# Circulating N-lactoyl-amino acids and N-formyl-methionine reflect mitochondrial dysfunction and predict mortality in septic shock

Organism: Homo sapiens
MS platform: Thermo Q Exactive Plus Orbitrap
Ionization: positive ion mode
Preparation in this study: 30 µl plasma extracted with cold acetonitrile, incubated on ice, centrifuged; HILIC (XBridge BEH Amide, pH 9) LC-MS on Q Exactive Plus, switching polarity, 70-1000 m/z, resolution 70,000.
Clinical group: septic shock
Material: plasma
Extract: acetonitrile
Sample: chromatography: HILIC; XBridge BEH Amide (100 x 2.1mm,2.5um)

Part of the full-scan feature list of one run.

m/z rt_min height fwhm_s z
217.130 2.41 4.1e4 9 -
152.028 2.43 2.3e5 10 -
302.233 2.43 2.2e5 26 1
181.058 2.43 1.6e5 11 -
112.051 2.43 1.0e5 10 -
414.321 2.43 8.2e4 24 -
240.024 2.43 7.4e4 12 -
199.094 2.43 6.9e4 13 -
145.097 2.45 2.7e5 10 -
109.032 2.45 1.3e5 6 -
95.024 2.45 8.0e4 11 -
128.071 2.45 7.6e4 29 -
197.032 2.45 5.5e4 9 -
202.108 2.45 4.2e4 7 -
212.074 2.45 4.2e4 9 -
157.097 2.45 4.1e4 22 -
454.293 2.47 6.1e5 30 -
228.069 2.47 2.7e5 29 1
494.105 2.47 2.2e5 36 1
262.130 2.47 1.4e5 12 -
476.276 2.47 8.2e4 26 -
408.169 2.47 5.0e4 11 -
490.291 2.47 4.9e4 12 -
227.150 2.50 3.3e5 12 1
270.106 2.50 1.4e5 17 -
500.276 2.50 8.2e4 30 -
336.217 2.50 8.1e4 24 -
373.102 2.50 7.0e4 25 -
272.028 2.50 6.1e4 15 -
160.043 2.50 4.7e4 24 -
129.102 2.50 3.9e4 10 -
270.031 2.52 9.8e4 16 -
183.053 2.52 5.4e4 10 -
184.108 2.54 6.5e5 17 1
172.040 2.56 8.6e5 4 -
167.079 2.56 7.1e5 11 1
150.058 2.56 3.5e5 5 -
96.044 2.56 6.2e4 15 -
155.154 2.58 6.1e4 19 -
127.087 2.62 6.4e5 11 1
167.093 2.62 4.0e5 4 -
102.066 2.62 3.8e5 11 -
288.119 2.62 1.3e5 15 -
140.082 2.62 8.6e4 26 -
265.116 2.62 6.3e4 42 -
234.043 2.62 6.0e4 15 -
204.080 2.62 4.8e4 10 -
310.101 2.62 4.5e4 14 -
895.715 2.62 4.1e4 24 -
372.099 2.64 4.0e5 25 -
388.073 2.64 1.9e5 26 -
188.014 2.64 1.4e5 10 -
291.251 2.64 6.9e4 22 -
140.068 2.64 5.7e4 16 -
175.087 2.64 5.0e4 46 -
330.228 2.64 4.4e4 25 -
312.217 2.66 3.7e5 26 -
617.236 2.66 6.2e4 21 1
132.048 2.66 4.7e4 13 -
199.083 2.66 4.2e4 11 -
172.072 2.68 8.0e5 11 -
86.060 2.68 6.7e5 20 1
150.058 2.68 6.2e5 10 -
300.217 2.68 1.5e5 21 -
128.954 2.68 1.2e5 15 -
356.243 2.68 8.2e4 46 -
623.244 2.68 7.3e4 17 1
208.112 2.68 6.9e4 10 -
90.037 2.68 5.6e4 13 -
144.928 2.68 5.5e4 14 -
578.295 2.68 5.4e4 39 -
879.741 2.68 4.9e4 21 -
167.093 2.70 9.0e5 12 1
596.306 2.70 4.9e5 45 -
601.259 2.70 3.9e5 27 1
385.237 2.70 2.7e5 22 1
186.113 2.70 2.3e5 14 1
307.206 2.70 2.2e5 24 1
211.119 2.70 1.7e5 12 -
107.967 2.70 9.7e4 36 -
98.060 2.70 8.7e4 15 -
180.088 2.70 5.2e4 14 -
367.227 2.70 5.1e4 35 -
881.756 2.70 4.7e4 24 -
283.052 2.70 4.5e4 10 -
267.078 2.73 1.2e5 11 -
85.028 2.75 8.5e4 13 -
142.061 2.77 2.3e5 12 -
513.338 2.77 1.3e5 24 -
245.096 2.77 9.4e4 11 -
534.315 2.77 9.0e4 25 -
319.191 2.77 4.2e4 21 -
212.103 2.79 5.0e4 15 -
146.081 2.81 5.6e4 11 -
358.259 2.83 4.3e5 30 1
235.119 2.83 2.8e5 12 -
154.098 2.83 1.9e5 14 -
201.135 2.83 9.8e4 11 -
167.074 2.83 9.0e4 11 -
137.032 2.83 6.1e4 11 -
230.015 2.83 5.5e4 25 -
198.062 2.83 5.0e4 14 -
512.335 2.85 4.7e5 26 -
293.147 2.85 4.5e5 27 1
174.087 2.85 3.2e5 12 1
115.050 2.85 2.5e5 11 -
125.071 2.85 1.8e5 32 -
132.987 2.85 1.7e5 18 -
135.997 2.85 1.6e5 14 -
199.048 2.85 1.3e5 12 -
155.093 2.85 1.3e5 14 -
248.168 2.85 1.3e5 21 -
196.069 2.85 1.3e5 12 -
313.218 2.85 1.2e5 22 -
452.104 2.85 1.0e5 21 -
316.114 2.85 7.9e4 11 -
127.039 2.85 6.5e4 23 -
458.112 2.85 5.1e4 25 -
535.215 2.85 4.4e4 22 -
127.050 2.85 4.3e4 19 -
271.165 2.87 5.6e5 30 1
309.121 2.87 1.2e5 21 -
290.230 2.87 6.9e4 21 -
495.222 2.87 6.8e4 32 -
172.072 2.89 8.3e5 64 -
161.092 2.89 4.7e5 10 1
436.130 2.89 4.2e5 22 1
101.071 2.89 1.3e5 16 -
137.046 2.89 9.1e4 12 -
609.239 2.89 7.3e4 15 1
195.065 2.89 5.6e4 21 -
317.056 2.89 5.3e4 32 -
170.081 2.89 5.1e4 12 -
637.201 2.89 4.9e4 25 1
538.281 2.89 4.7e4 14 -
432.311 2.91 1.1e6 21 1
450.321 2.91 9.4e5 22 1
401.232 2.91 4.9e5 31 1
472.201 2.91 3.5e5 19 1
388.124 2.91 3.5e5 26 1
472.303 2.91 3.4e5 32 1
137.071 2.91 2.4e5 28 1
360.274 2.91 2.4e5 16 1
305.123 2.91 2.3e5 12 2
393.079 2.91 2.1e5 19 1
621.228 2.91 1.8e5 25 1
190.050 2.91 1.7e5 27 1
467.348 2.91 1.5e5 28 -
488.148 2.91 1.1e5 20 1
516.299 2.91 1.0e5 14 1
145.076 2.91 8.7e4 17 -
494.285 2.91 8.6e4 31 -
533.326 2.91 7.9e4 35 -
480.232 2.91 7.3e4 21 -
200.997 2.91 6.9e4 27 -
119.082 2.91 6.3e4 7 -
409.054 2.91 6.1e4 12 -
304.056 2.91 5.8e4 15 -
375.098 2.91 5.8e4 43 -
314.171 2.91 5.3e4 14 -
341.211 2.91 5.0e4 22 -
100.039 2.91 4.8e4 18 -
173.103 2.91 4.6e4 25 -
402.098 2.91 4.3e4 37 -
455.219 2.91 4.2e4 14 -
105.066 2.91 4.2e4 9 -
615.220 2.93 5.8e5 19 1
162.058 2.93 3.1e5 25 -
584.258 2.93 3.0e5 21 1
310.086 2.93 1.3e5 27 1
214.144 2.93 9.6e4 20 -
200.103 2.93 8.1e4 27 -
180.066 2.93 8.0e4 21 -
245.186 2.93 7.5e4 20 -
105.034 2.93 7.1e4 18 -
488.277 2.93 6.9e4 34 1
209.103 2.93 6.2e4 11 -
328.111 2.93 5.8e4 17 -
283.129 2.93 4.3e4 22 -
330.130 2.93 4.1e4 11 -
138.066 2.93 4.0e4 52 -
252.123 2.95 1.5e5 26 -
322.122 2.95 8.2e4 16 -
187.108 2.95 6.0e4 14 -
194.085 2.95 5.7e4 11 -
329.218 2.95 5.3e4 17 -
246.152 2.95 4.2e4 14 -
166.072 2.97 2.3e5 11 -
170.092 2.97 1.5e5 21 -
334.125 2.97 1.2e5 14 -
215.070 2.97 9.9e4 10 -
259.165 2.97 7.6e4 16 -
315.134 2.97 7.4e4 32 -
581.239 2.97 7.2e4 22 -
582.245 2.97 7.1e4 22 -
468.351 2.97 4.9e4 33 -
135.092 2.97 4.9e4 12 -
508.375 2.97 4.0e4 18 -
286.103 2.99 9.4e5 11 1
583.255 2.99 8.0e5 22 -
324.059 2.99 6.7e5 12 1
416.155 2.99 2.5e5 19 -
479.229 2.99 2.4e5 21 -
187.054 2.99 1.2e5 22 -
281.147 2.99 7.9e4 12 -
274.105 2.99 7.8e4 25 -
188.055 2.99 5.4e4 14 -
605.237 2.99 4.9e4 17 -
197.084 2.99 4.8e4 9 -
165.091 2.99 4.7e4 15 -
120.044 2.99 4.6e4 16 -
195.077 2.99 4.0e4 23 -
477.213 2.99 3.9e4 21 -
154.061 3.01 1.2e6 11 1
308.085 3.01 1.2e6 11 1
283.104 3.01 7.3e5 12 1
321.060 3.01 5.1e5 11 1
112.051 3.01 3.6e5 12 1
141.139 3.01 2.2e5 11 -
386.124 3.01 9.5e4 21 -
221.107 3.01 7.4e4 20 1
288.088 3.01 6.6e4 33 -
430.162 3.01 6.3e4 33 -
243.134 3.01 5.5e4 21 -
344.156 3.01 4.7e4 10 -
305.086 3.03 1.0e6 11 1
341.157 3.03 2.6e5 11 1
136.062 3.03 1.0e5 12 -
144.077 3.03 7.4e4 10 -
216.098 3.03 4.7e4 11 -
246.109 3.05 8.2e5 10 1
199.001 3.05 1.9e5 27 -
359.124 3.05 1.9e5 22 -
121.065 3.05 1.8e5 12 -
280.115 3.05 1.0e5 12 -
372.138 3.05 9.6e4 33 -
516.143 3.05 7.2e4 20 -
507.162 3.05 6.1e4 14 -
198.087 3.05 4.4e4 11 -
289.071 3.05 4.3e4 32 -
279.132 3.08 6.5e5 7 1
122.081 3.08 6.3e5 22 -
257.149 3.08 6.0e5 11 1
262.012 3.08 1.7e5 12 -
201.022 3.08 1.2e5 11 -
295.106 3.08 1.0e5 9 -
219.080 3.08 8.5e4 9 -
240.030 3.08 7.5e4 10 -
259.075 3.08 5.7e4 11 -
528.317 3.08 5.6e4 10 -
155.070 3.08 5.2e4 25 -
299.237 3.08 4.2e4 10 -
235.108 3.10 2.6e5 6 -
104.992 3.10 2.0e5 22 -
305.197 3.10 1.6e5 7 -
174.103 3.10 1.4e5 7 -
441.124 3.10 7.6e4 5 -
315.203 3.10 7.2e4 10 -
598.322 3.10 6.6e4 11 -
269.126 3.10 4.8e4 6 -
110.071 3.10 4.7e4 60 -
197.001 3.10 4.6e4 25 -
218.081 3.10 4.6e4 5 -
532.166 3.10 4.5e4 10 -
295.066 3.12 8.1e5 5 -
200.054 3.12 1.9e5 6 -
181.010 3.12 1.7e5 5 -
100.112 3.12 1.4e5 78 -
160.025 3.12 1.3e5 6 -
286.188 3.12 7.6e4 7 -
277.986 3.12 4.3e4 12 -
398.078 3.12 3.9e4 5 -
74.060 3.14 1.7e5 41 -
226.069 3.14 1.5e5 5 -
195.099 3.14 1.3e5 6 -
308.183 3.14 9.1e4 10 -
377.100 3.14 9.0e4 12 -
182.104 3.14 7.0e4 5 -
735.285 3.14 5.9e4 6 -
98.071 3.14 5.3e4 53 -
138.043 3.16 4.2e5 6 -
186.112 3.16 2.5e5 11 -
273.084 3.16 1.9e5 6 -
635.317 3.16 1.2e5 7 -
248.059 3.16 6.7e4 6 -
118.065 3.16 6.3e4 23 -
110.035 3.16 5.5e4 5 -
402.285 3.16 4.6e4 10 -
257.113 3.18 5.6e5 12 -
188.071 3.18 4.5e5 11 -
186.076 3.18 2.5e5 7 -
396.162 3.18 2.0e5 5 -
140.959 3.18 8.8e4 21 -
371.125 3.18 6.7e4 18 -
113.034 3.20 9.2e5 8 -
80.948 3.20 3.7e5 18 -
82.945 3.20 2.0e5 13 -
251.102 3.20 1.9e5 6 -
245.077 3.20 1.7e5 8 -
384.224 3.20 1.6e5 5 -
96.922 3.20 1.6e5 7 -
308.070 3.20 1.5e5 8 -
580.273 3.20 1.4e5 8 -
712.304 3.20 1.2e5 7 -
370.172 3.22 8.1e5 9 -
115.073 3.22 4.5e5 11 -
370.208 3.22 3.0e5 14 -
274.201 3.22 2.0e5 14 -
603.266 3.22 1.6e5 9 -
227.136 3.24 8.4e5 8 -
152.022 3.24 5.5e5 11 -
339.141 3.24 5.1e5 9 -
227.140 3.24 3.8e5 8 -
227.086 3.24 1.9e5 9 -
76.701 3.24 1.3e5 7 -
114.734 3.26 4.9e5 14 -
113.404 3.26 4.8e5 12 -
112.050 3.26 3.4e5 14 -
594.290 3.26 1.8e5 12 -
104.107 3.26 9.8e4 8 -
86.071 3.27 3.8e5 11 -
99.043 3.27 3.0e5 12 -
226.082 3.27 2.8e5 11 -
563.380 3.27 2.1e5 11 -
258.108 3.27 2.0e5 9 -
256.300 3.27 1.5e5 48 -
71.048 3.27 1.4e5 13 -
113.396 3.27 1.3e5 13 -
71.168 3.27 6.5e4 9 -
575.189 3.29 4.0e5 29 -
371.166 3.29 3.9e5 9 -
200.074 3.29 2.0e5 11 -
490.207 3.29 1.6e5 33 -
300.155 3.31 1.1e6 9 1
330.227 3.31 5.3e5 14 1
279.131 3.31 4.6e5 7 -
302.196 3.31 2.1e5 12 -
356.192 3.31 1.7e5 10 -
105.090 3.31 9.0e4 10 -
607.324 3.33 3.1e5 7 -
155.093 3.33 1.6e5 17 -
111.055 3.33 1.4e5 47 -
102.066 3.33 7.0e4 12 -
288.130 3.35 3.8e5 6 -
284.185 3.35 2.5e5 14 -
127.123 3.35 1.6e5 5 -
259.165 3.35 1.1e5 8 -
358.208 3.35 9.5e4 6 -
79.449 3.35 8.5e4 7 -
124.087 3.37 4.0e5 83 -
426.321 3.37 1.2e5 19 -
79.006 3.37 1.2e5 6 -
79.228 3.37 1.1e5 11 -
313.983 3.37 5.3e4 13 -
312.130 3.39 9.5e5 8 1
175.071 3.39 5.9e5 8 -
180.088 3.39 3.3e5 8 -
506.159 3.39 2.5e5 34 -
75.055 3.41 2.0e5 34 -
159.076 3.41 1.9e5 7 -
220.137 3.41 1.5e5 7 -
177.087 3.41 1.2e5 7 -
240.071 3.41 8.7e4 22 -
370.122 3.43 5.2e5 13 1
530.243 3.43 4.2e5 13 1
229.082 3.43 2.9e5 9 -
272.186 3.43 2.5e5 12 -
142.086 3.43 2.3e5 10 -
157.061 3.43 2.1e5 9 -
160.133 3.43 1.7e5 10 -
137.071 3.43 1.5e5 29 -
122.024 3.43 1.3e5 9 -
211.071 3.43 1.2e5 9 -
309.221 3.43 1.2e5 11 -
759.572 3.43 8.0e4 7 -
223.096 3.43 7.3e4 6 -
203.110 3.43 6.1e4 6 -
351.066 3.43 4.6e4 7 -
275.094 3.43 4.0e4 16 -
276.148 3.45 2.7e5 6 2
216.196 3.45 2.3e5 6 -
133.050 3.45 1.6e5 9 -
416.165 3.45 1.6e5 10 -
367.223 3.45 1.4e5 9 -
551.287 3.45 1.2e5 6 -
329.248 3.45 1.2e5 10 -
159.051 3.45 1.1e5 7 -
598.322 3.45 8.3e4 10 1
97.028 3.45 8.0e4 9 -
585.270 3.45 7.3e4 9 -
303.083 3.45 6.4e4 11 -
213.160 3.45 6.4e4 10 -
285.123 3.45 6.1e4 11 -
83.086 3.45 6.0e4 6 -
118.041 3.45 5.6e4 6 -
256.015 3.45 4.9e4 22 -
328.212 3.45 4.7e4 6 -
280.140 3.45 4.6e4 10 -
330.129 3.45 4.6e4 6 -
125.164 3.47 5.1e5 5 -
